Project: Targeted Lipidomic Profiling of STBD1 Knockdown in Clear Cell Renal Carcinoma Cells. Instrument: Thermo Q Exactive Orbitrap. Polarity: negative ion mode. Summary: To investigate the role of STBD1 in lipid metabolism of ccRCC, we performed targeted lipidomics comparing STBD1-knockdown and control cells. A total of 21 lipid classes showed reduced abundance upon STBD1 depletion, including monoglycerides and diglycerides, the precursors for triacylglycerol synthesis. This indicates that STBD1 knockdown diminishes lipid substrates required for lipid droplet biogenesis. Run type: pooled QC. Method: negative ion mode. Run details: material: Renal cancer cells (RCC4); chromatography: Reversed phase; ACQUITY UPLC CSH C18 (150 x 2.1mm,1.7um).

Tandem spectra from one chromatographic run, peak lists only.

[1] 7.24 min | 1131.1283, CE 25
97.4753:100 97.4821:43 99.5234:26 104.1476:22 108.3241:29 180.7181:25 306.8117:24 793.9167:31

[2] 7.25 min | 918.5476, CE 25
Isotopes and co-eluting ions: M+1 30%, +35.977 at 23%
99.9654:13 104.9527:12 105.1098:12 135.1335:16 153.1245:13 241.2174:100 279.3324:18 409.2366:98

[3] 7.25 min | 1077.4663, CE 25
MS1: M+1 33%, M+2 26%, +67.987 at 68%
122.0204:25 274.1143:25 306.8153:28 503.3756:31 883.5304:100 886.2050:28 997.3822:29

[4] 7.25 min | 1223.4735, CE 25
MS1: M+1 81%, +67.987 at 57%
151.9716:34 299.9966:32 330.9827:53 398.9691:77 423.7023:33 466.9573:39 547.1880:34 580.8171:100 850.2758:32 883.5384:71 1084.0708:37 1167.4514:32 1198.5483:34 1210.2222:35

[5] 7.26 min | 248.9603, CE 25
112.9844:100

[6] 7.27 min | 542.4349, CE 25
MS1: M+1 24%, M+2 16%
107.0559:85 110.8632:82 139.9489:81 153.9324:85 269.9188:90 518.9077:84 519.6266:100

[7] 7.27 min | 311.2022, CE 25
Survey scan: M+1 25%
146.9600:12 149.0961:21 174.9553:95 311.1996:100

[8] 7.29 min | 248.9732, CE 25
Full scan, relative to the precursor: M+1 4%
112.9844:1 248.9731:100

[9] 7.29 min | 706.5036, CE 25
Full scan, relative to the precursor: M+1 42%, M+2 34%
161.1534:26 170.1364:26 194.1438:26 354.3559:27 482.8940:27 508.4732:29 706.4991:100

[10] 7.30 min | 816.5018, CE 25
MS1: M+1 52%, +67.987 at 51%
93.9065:7 103.0832:7 112.9844:100 125.0742:7 162.0757:7 351.4337:9 438.3490:8 545.5006:9

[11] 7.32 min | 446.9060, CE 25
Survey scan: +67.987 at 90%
97.4799:58 133.1402:13 174.9556:100 205.5013:15 242.9434:60

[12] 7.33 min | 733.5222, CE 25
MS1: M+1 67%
255.2313:45 267.2319:40 396.7833:39 454.8262:45 553.0034:41 574.2568:37 598.8816:40 673.5209:100 686.4534:39

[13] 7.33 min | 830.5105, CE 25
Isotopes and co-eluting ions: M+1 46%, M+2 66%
115.9192:84 158.9742:100 190.2269:26 255.8144:23 349.9171:23 351.3729:26 525.3539:30 580.8053:48 752.5105:28

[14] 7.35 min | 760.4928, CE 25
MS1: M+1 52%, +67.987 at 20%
130.9431:27 209.8466:28 253.2175:84 267.2327:66 281.2491:31 282.2520:59 283.2430:43 327.2332:100 439.3205:34 517.6539:33 760.5023:76

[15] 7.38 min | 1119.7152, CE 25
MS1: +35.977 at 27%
112.9841:54 205.1592:100 374.0958:60 418.4265:55 702.5479:75 703.0032:71 715.3613:62

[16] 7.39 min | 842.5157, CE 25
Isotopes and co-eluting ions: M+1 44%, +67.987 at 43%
97.0786:11 112.9843:100 279.2435:10 367.0194:12

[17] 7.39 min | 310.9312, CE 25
146.9606:9 149.0962:16 174.9553:100

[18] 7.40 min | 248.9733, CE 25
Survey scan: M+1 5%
112.9843:1 248.9731:100

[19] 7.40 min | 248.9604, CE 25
112.9844:100

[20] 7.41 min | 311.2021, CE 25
146.9602:11 149.0969:11 169.9816:6 174.9554:100 311.1994:97

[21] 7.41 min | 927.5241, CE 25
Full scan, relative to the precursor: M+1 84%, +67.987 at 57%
112.9845:20 241.0120:18 281.2492:50 417.2418:23 859.5389:100

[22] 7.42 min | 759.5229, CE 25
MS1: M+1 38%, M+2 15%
128.0820:13 263.3021:14 267.2333:100 281.2492:96 391.4555:15 418.2463:13 466.7186:13 507.4578:14 580.8129:54 672.4698:21 759.5165:46

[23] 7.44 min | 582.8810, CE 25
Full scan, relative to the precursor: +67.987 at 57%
96.9991:55 117.9476:56 174.9555:100 176.1535:62 203.1456:60 242.9420:64 506.1797:62

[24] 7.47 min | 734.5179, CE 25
77.9906:2 78.9571:6 145.9528:3 168.0426:18 223.9663:3 255.2336:3 342.1946:3 441.8324:3 671.3554:3 673.5296:7 674.5324:100

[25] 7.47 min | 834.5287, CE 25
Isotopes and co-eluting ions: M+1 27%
78.9572:65 104.9524:63 127.9094:47 131.0086:42 152.9947:73 270.0779:41 281.2494:100 285.7585:48 329.2482:54 417.2435:44 429.1470:44 523.1408:56 552.8692:50

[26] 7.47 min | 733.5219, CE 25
76.0243:1 78.9577:5 79.9926:1 168.0423:20 288.3234:1 288.3545:1 455.5126:1 580.7715:1 580.8480:2 673.4110:3 673.5292:100 698.8952:1

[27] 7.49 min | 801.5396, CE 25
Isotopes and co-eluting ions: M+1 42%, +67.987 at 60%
112.9844:100 163.8810:6 230.0868:6 234.0609:6 279.2335:8 287.2404:7 506.6504:7

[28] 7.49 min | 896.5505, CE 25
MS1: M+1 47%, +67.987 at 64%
78.0840:4 92.0643:5 132.8279:4 152.9949:5 205.8057:4 223.0004:8 241.0128:19 241.2170:17 288.2921:11 297.0371:6 377.2092:9 539.2640:9 828.4159:6 828.5627:100

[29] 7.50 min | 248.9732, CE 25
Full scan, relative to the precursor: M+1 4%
112.9844:1 248.9731:100

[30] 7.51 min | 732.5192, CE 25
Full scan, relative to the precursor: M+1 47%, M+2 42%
97.4799:67 137.0870:59 165.2653:65 171.2376:50 260.4888:67 732.5146:100

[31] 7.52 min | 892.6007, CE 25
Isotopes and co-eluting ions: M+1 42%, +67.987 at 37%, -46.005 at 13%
101.0227:39 109.0728:31 112.9841:87 113.0228:45 119.0339:38 159.1056:37 334.8112:33 369.2029:35 400.4898:36 420.3557:41 466.4297:36 846.5978:100

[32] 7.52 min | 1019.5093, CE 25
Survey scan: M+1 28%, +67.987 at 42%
310.1160:19 439.4317:19 883.5386:100 1003.3801:21

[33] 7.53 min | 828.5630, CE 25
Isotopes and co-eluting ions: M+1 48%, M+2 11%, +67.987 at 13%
78.9576:4 92.0647:7 152.9948:9 223.0009:8 241.0117:31 241.2171:30 259.0217:2 288.2927:32 297.0380:5 377.2097:18 424.2851:3 539.2623:16 586.3391:3 828.5623:100

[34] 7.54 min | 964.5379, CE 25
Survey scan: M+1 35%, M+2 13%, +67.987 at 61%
95.0237:5 241.0116:15 241.2174:15 288.2920:11 377.2088:14 473.4179:6 539.2601:11 828.5622:100

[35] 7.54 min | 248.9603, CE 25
112.9844:100

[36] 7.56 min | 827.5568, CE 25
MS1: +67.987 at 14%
152.9950:12 241.0112:37 241.2174:37 250.1366:8 287.2858:32 377.2105:27 827.5563:100

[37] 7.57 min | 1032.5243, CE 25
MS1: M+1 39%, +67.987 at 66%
81.0146:18 98.9529:19 246.1779:17 312.3217:19 330.9792:26 341.2378:19 378.2045:21 390.7741:16 398.9728:22 405.9430:18 828.5611:100

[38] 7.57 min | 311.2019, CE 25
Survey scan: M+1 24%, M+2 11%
137.0141:6 149.0966:16 174.9555:91 311.1982:100

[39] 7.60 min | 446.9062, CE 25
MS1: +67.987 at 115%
82.3443:12 91.1477:12 97.4758:48 110.3576:13 174.9552:100 242.9428:42

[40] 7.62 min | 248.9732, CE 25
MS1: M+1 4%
112.9844:1 248.9732:100

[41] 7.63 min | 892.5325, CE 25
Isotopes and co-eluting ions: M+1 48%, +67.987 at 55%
112.9844:100 209.1289:4 563.5897:4 621.0427:4

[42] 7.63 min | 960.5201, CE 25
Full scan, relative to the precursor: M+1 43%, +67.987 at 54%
97.4753:8 97.4806:8 112.9844:100 141.7831:6 180.9731:6 290.4496:6 766.6668:6

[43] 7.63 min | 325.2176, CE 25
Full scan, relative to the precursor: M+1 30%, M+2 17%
106.0129:7 154.0843:6 163.1124:8 212.2118:7 230.1382:9 279.8559:8 325.2174:100

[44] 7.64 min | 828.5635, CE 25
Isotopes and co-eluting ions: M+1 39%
91.1063:12 92.0643:13 213.2269:11 241.0113:32 241.2175:20 288.2928:38 377.2104:22 403.2503:16 828.5607:100

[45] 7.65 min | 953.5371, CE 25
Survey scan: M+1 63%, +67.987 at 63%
152.9945:10 155.9494:7 241.0120:22 281.2480:18 305.2487:32 417.2412:16 463.4548:7 564.4026:8 656.7003:8 885.5504:100

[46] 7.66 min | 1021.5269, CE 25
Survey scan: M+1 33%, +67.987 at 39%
241.0116:21 281.2478:28 305.2501:22 536.9911:18 580.7456:40 580.8372:30 754.9270:20 778.6824:18 885.5479:100

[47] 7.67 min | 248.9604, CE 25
112.9844:100

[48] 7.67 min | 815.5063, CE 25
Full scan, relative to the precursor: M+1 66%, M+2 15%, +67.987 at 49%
80.9056:5 83.0593:6 203.0276:6 255.2329:92 281.2485:100 301.2187:9 304.2827:7 397.0636:6 554.4944:7 620.1252:7 674.6277:6 747.5171:66

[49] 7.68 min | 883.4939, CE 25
102.9550:30 152.9947:14 241.0118:36 255.2320:75 281.2486:100 283.2660:24 301.2175:14 314.8634:12 317.0118:12 419.2529:18 543.6769:13 586.0543:14 747.5229:71 755.2815:14

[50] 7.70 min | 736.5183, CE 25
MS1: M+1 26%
95.9131:9 152.8524:11 213.1844:16 227.2014:100 241.2173:96 253.2169:19 303.2338:69 390.1223:12 406.2124:12 676.4928:62

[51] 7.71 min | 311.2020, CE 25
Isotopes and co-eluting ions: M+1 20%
149.0966:13 174.9553:81 311.1990:100

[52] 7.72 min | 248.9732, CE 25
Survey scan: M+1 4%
112.9844:1 248.9732:100

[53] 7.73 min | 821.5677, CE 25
85.8892:7 140.0107:8 152.9945:17 229.1968:8 230.9964:8 273.3116:8 283.2662:100 327.2332:74 507.5311:8 786.9786:9 819.5516:9

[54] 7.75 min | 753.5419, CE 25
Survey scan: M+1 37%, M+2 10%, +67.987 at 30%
78.9576:22 96.9678:2 152.9950:49 241.2172:100 288.2928:42 335.7542:2 377.2102:71 395.2205:25 424.2864:12 442.2962:4 666.5101:73 753.5426:20

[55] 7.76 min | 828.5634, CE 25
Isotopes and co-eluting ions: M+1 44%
114.8392:14 148.9781:16 241.0108:36 288.2921:24 715.2335:15 828.5580:100

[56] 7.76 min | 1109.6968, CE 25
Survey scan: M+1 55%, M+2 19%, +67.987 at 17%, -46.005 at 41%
101.0224:30 109.0077:25 116.1331:27 118.9751:26 155.0503:23 198.8139:26 203.8525:25 413.0346:34 1063.6862:100

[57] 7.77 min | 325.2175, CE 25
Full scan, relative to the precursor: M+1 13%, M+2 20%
81.4635:5 91.5546:6 97.4796:11 111.6399:5 121.0913:5 130.7347:6 137.7614:6 171.7370:6 279.8571:9 325.2169:100

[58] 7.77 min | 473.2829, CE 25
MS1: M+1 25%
92.8564:7 96.9219:7 473.2822:100

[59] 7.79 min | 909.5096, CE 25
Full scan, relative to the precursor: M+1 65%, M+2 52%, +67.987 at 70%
77.8989:3 102.9555:4 142.1051:3 281.2485:100 773.5330:29 879.2615:3

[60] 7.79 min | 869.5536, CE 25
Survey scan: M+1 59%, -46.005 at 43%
108.9313:11 112.9843:63 241.0137:25 259.1539:11 303.2329:46 358.2563:11 403.2609:33 572.9242:13 604.4932:13 643.2604:12 869.5486:100

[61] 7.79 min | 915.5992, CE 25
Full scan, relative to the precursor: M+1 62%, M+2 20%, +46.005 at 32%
205.1597:23 252.8160:17 277.1804:100 298.2285:17 389.2347:51 463.9276:15 470.8292:15 479.2669:26 502.6909:20 607.3992:65 655.4285:18 697.4274:36 915.5898:79

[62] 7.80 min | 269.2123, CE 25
97.4768:9 269.2119:100

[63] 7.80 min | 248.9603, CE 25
112.9843:100

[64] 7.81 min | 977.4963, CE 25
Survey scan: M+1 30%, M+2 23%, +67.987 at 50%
102.9556:12 112.0820:8 113.9400:8 115.0020:7 179.9939:8 189.1053:8 212.0498:8 281.2486:100 538.4465:8 773.5341:61

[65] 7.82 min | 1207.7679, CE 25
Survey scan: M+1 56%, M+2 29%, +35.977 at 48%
112.9838:73 187.9388:54 221.1546:100 277.1799:64 334.6545:55 335.3365:60 343.2709:59 351.9732:61 431.5122:74 709.4198:84 956.7852:78

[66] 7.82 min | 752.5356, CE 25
138.9153:37 152.9947:71 233.1746:47 241.2177:100 376.2116:47 377.2122:45 484.3437:45 584.3740:45 665.5059:54 717.2346:47

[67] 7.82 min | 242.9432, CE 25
146.9601:38 168.9918:5 174.9554:100

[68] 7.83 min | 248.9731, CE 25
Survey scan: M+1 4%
112.9845:1 248.9732:100

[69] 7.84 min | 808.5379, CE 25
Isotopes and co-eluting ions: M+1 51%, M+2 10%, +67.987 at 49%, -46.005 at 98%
78.9571:3 152.9950:13 171.0054:3 241.2171:40 283.2645:6 288.2927:100 377.2096:5 419.2572:3 451.2475:2 469.2569:3 721.4822:2 740.4101:2 740.5471:85 740.6850:2

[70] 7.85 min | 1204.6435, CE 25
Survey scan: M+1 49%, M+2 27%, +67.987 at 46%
89.0224:17 112.9845:100 179.0551:29 188.8072:14 217.0057:11 221.9366:12 225.1513:14 309.3696:13 475.0744:13 565.1746:14 614.4918:16 1001.7437:17 1022.6706:65 1166.7396:14

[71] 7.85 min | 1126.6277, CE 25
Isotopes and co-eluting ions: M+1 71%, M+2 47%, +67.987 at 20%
76.9552:15 102.9553:100 580.7899:36 648.0990:11 685.3127:12 1022.6379:18

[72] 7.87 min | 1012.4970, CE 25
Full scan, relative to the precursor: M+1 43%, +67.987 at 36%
109.0780:5 112.9843:28 230.0955:7 241.2177:14 242.9644:6 288.2917:32 310.9518:18 624.4498:6 740.5458:100

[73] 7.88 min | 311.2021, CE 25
79.9173:6 107.9068:5 149.0961:22 174.9555:35 206.7565:6 311.1991:100

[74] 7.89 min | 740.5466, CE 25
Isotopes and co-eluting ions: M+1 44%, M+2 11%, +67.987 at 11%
152.9950:10 171.0053:2 227.0334:1 241.2171:38 287.2852:1 288.2927:100 377.2101:3 451.2455:2 469.2576:4 498.3210:1 740.5467:53

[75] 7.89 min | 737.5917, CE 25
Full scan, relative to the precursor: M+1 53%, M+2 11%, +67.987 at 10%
89.0230:35 101.0232:38 113.0230:22 119.0340:31 161.0450:8 241.2174:11 255.2324:44 256.2363:31 257.2279:15 258.2311:10 301.2176:63 302.2208:42 529.5325:89 691.5851:100

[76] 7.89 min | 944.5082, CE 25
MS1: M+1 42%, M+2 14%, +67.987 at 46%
112.9843:15 152.9946:5 241.2168:24 242.9650:4 288.2926:67 288.9597:3 310.9528:7 377.2087:3 404.6956:2 451.2440:3 469.2569:3 740.4133:2 740.5465:100 808.5276:3

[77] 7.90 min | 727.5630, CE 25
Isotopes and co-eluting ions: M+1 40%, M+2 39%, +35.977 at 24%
150.0918:31 186.8227:25 272.8083:31 587.7795:31 626.7103:37 727.5594:100

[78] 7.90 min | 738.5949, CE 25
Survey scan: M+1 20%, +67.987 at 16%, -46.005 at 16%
89.0224:25 101.0226:35 119.0334:33 150.0435:15 241.2182:39 255.2331:20 256.2361:27 286.2799:72 301.2173:26 302.2205:43 303.2235:27 404.6819:15 530.5382:100 692.5883:90

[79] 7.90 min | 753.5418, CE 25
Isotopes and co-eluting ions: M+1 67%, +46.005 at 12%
78.9569:18 95.9321:7 152.9951:38 241.2170:100 288.2926:39 377.2106:59 395.2201:27 424.2840:10 447.2381:7 666.5101:70 715.4337:7 753.5450:19

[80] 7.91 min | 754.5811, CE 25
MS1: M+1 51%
78.9571:48 99.1249:32 152.9953:81 199.7927:25 241.2164:83 242.2206:73 288.2941:28 289.2947:38 377.2093:43 378.2139:36 395.2222:32 515.8269:25 580.7391:85 667.5134:100

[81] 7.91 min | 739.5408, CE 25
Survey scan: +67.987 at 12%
152.9949:8 171.0057:2 241.2170:34 287.2863:100 377.2103:3 451.2466:2 469.2564:3 497.3131:2 739.5399:43

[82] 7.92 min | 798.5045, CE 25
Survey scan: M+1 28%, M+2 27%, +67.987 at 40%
78.8720:5 80.9148:11 91.1086:4 110.8629:4 112.9844:50 152.9948:8 229.0646:5 241.2168:36 288.2922:100 377.2162:5 469.2522:7 740.5468:85 746.1920:5 798.5035:24

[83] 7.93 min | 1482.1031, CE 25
75.0753:10 114.1297:13 125.9580:12 202.8071:13 241.2172:34 288.2924:100 289.2955:30 312.7686:11 457.4393:11 740.5505:59 741.5542:88

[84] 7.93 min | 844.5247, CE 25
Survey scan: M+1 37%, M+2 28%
100.9321:25 115.9196:100 158.9744:89 375.7769:8 647.4713:9

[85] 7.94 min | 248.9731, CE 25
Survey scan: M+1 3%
112.9844:1 248.9732:100

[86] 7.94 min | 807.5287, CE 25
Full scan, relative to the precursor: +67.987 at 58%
165.1957:7 241.2172:32 287.2869:100 648.1644:9 666.5800:10 739.5381:80

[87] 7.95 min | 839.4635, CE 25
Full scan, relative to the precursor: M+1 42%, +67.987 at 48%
96.9582:64 101.0234:30 149.0466:30 226.9417:37 265.1870:37 268.7742:35 302.2232:43 419.1397:35 495.1454:73 542.2202:100 722.4354:33 776.2436:34

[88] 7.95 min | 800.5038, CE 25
168.0429:7 241.2178:14 251.2032:9 253.2167:28 255.2328:71 277.2175:100 279.2334:36 281.2486:27 282.2514:14 288.2929:35 305.2483:9 307.2657:16 480.3104:9 740.5277:87

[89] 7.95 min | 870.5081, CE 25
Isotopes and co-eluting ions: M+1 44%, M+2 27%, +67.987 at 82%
75.9950:8 135.9959:11 222.1337:12 254.9581:14 310.9834:16 328.9960:100 424.1260:10 484.1975:11 495.4299:11 553.2109:28 677.1630:10 686.0962:11

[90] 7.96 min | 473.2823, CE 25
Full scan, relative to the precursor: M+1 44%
97.4769:44 104.6547:4 167.0310:5 191.2628:6 230.3105:8 306.3534:5 473.2816:100

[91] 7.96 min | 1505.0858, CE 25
78.6398:53 85.5247:47 97.4763:47 103.8289:44 120.8190:49 230.2130:39 241.2186:60 288.2921:95 531.0664:53 580.8797:48 654.6003:42 740.5414:100 741.5480:54
